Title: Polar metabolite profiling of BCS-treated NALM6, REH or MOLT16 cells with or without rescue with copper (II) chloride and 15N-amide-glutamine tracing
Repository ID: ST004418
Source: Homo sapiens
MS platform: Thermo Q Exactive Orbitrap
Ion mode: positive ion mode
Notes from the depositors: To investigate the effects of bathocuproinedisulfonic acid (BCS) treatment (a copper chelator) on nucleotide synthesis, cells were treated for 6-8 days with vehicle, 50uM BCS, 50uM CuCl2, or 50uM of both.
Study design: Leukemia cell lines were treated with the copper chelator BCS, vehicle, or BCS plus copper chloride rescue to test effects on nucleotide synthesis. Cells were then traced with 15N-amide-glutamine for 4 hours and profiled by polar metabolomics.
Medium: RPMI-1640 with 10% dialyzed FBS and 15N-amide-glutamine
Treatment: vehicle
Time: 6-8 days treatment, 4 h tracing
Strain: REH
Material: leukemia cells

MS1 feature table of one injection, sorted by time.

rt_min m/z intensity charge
10.85 360.054 2.6e5 -
10.85 346.075 1.8e5 -
10.85 385.026 1.1e5 -
10.85 448.107 1.1e5 -
10.85 358.075 8.8e4 -
10.85 151.097 8.3e4 -
10.85 378.085 7.7e4 -
10.85 336.102 7.6e4 -
10.88 342.042 2.3e5 -
10.88 299.036 1.6e5 -
10.88 158.165 1.0e5 -
10.88 464.234 9.7e4 -
10.88 166.066 8.9e4 -
10.88 289.248 7.3e4 -
10.90 277.054 1.9e5 -
10.90 385.086 7.6e4 -
10.93 247.092 8.8e5 -
10.93 239.066 7.9e5 -
10.93 167.082 6.6e5 -
10.93 407.042 6.5e5 -
10.93 213.087 6.1e5 -
10.93 277.102 5.9e5 -
10.93 383.092 5.8e5 -
10.93 295.112 5.8e5 -
10.93 233.077 5.3e5 -
10.93 289.054 4.9e5 -
10.93 147.077 4.4e5 -
10.93 214.071 4.3e5 -
10.93 116.071 4.1e5 -
10.93 217.082 3.4e5 -
10.93 338.118 3.3e5 -
10.93 245.076 3.0e5 -
10.93 204.087 2.9e5 -
10.93 195.077 2.9e5 -
10.93 387.064 2.8e5 -
10.93 205.082 2.7e5 -
10.93 285.071 2.6e5 -
10.93 362.069 2.5e5 -
10.93 452.103 2.1e5 -
10.93 149.071 2.1e5 -
